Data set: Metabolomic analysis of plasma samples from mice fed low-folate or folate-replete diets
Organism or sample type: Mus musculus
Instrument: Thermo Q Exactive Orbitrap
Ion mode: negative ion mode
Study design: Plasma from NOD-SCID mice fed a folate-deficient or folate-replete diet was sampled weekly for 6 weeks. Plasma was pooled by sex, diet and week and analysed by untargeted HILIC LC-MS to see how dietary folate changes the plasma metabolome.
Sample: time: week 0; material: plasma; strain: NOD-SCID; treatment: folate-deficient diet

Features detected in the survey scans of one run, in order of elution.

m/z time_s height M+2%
305.919 549 5.0e4 -
261.060 549 4.6e4 -
318.011 549 4.6e4 -
187.042 549 4.5e4 -
174.829 551 4.5e5 -
149.046 551 2.3e5 -
139.985 551 2.0e5 -
141.017 551 1.9e5 -
245.115 551 1.8e5 -
73.030 551 1.8e5 -
220.808 551 1.2e5 -
216.810 551 1.2e5 -
214.952 551 1.2e5 -
201.040 551 7.3e4 -
169.087 551 6.7e4 -
185.082 551 6.4e4 -
633.135 551 5.5e4 -
285.027 551 4.9e4 -
127.020 551 4.9e4 -
569.153 551 4.8e4 -
300.113 551 4.5e4 -
219.809 551 4.1e4 -
314.100 552 1.5e5 -
239.023 552 1.2e5 -
221.012 552 1.1e5 -
148.991 552 9.8e4 -
278.982 552 9.5e4 -
269.088 552 9.1e4 -
218.807 552 8.3e4 -
91.778 552 6.5e4 -
794.230 552 6.2e4 -
366.123 552 6.1e4 -
302.136 553 2.8e5 -
385.117 553 1.5e5 -
97.030 553 1.4e5 -
894.591 553 9.3e4 -
401.076 553 9.0e4 -
207.037 553 7.4e4 -
215.812 553 6.7e4 -
257.034 553 4.7e4 -
245.087 553 4.3e4 -
555.156 554 5.3e5 -
444.087 554 2.7e5 -
128.997 554 2.4e5 -
83.014 554 1.7e5 -
427.073 554 9.3e4 -
363.005 554 8.7e4 -
144.078 554 8.3e4 -
189.077 554 7.4e4 -
227.053 554 6.9e4 -
888.020 554 6.7e4 -
249.047 554 6.5e4 -
465.305 554 5.6e4 -
231.088 554 5.2e4 -
168.047 554 5.1e4 -
187.109 555 3.2e5 -
367.082 555 2.9e5 -
535.157 555 2.8e5 -
139.007 555 2.6e5 -
239.065 555 2.6e5 -
554.160 555 2.6e5 -
231.099 555 2.2e5 -
322.114 555 1.9e5 -
347.076 555 1.2e5 -
262.057 555 1.1e5 -
280.926 555 9.7e4 -
205.018 555 9.4e4 -
265.020 555 7.5e4 -
393.102 555 6.5e4 -
305.136 555 6.2e4 -
282.924 555 5.5e4 -
417.189 555 4.4e4 -
356.150 556 3.4e5 -
108.013 556 3.1e5 -
203.021 556 3.0e5 -
288.076 556 2.6e5 -
333.112 556 1.9e5 -
495.165 556 1.9e5 -
187.073 556 1.8e5 -
227.104 556 1.6e5 -
385.093 556 1.5e5 -
227.065 556 1.5e5 -
403.103 556 1.3e5 -
138.020 556 1.2e5 -
261.055 556 8.0e4 -
176.057 556 7.7e4 -
548.060 556 6.7e4 -
872.605 556 6.5e4 -
300.120 556 6.3e4 -
494.168 556 5.8e4 -
188.068 556 5.4e4 -
225.088 556 5.3e4 -
184.062 556 5.1e4 -
534.160 556 4.8e4 -
329.097 556 4.7e4 -
159.078 556 4.2e4 -
181.029 558 4.5e5 -
109.041 558 3.8e5 -
360.012 558 3.4e5 -
481.165 558 3.0e5 -
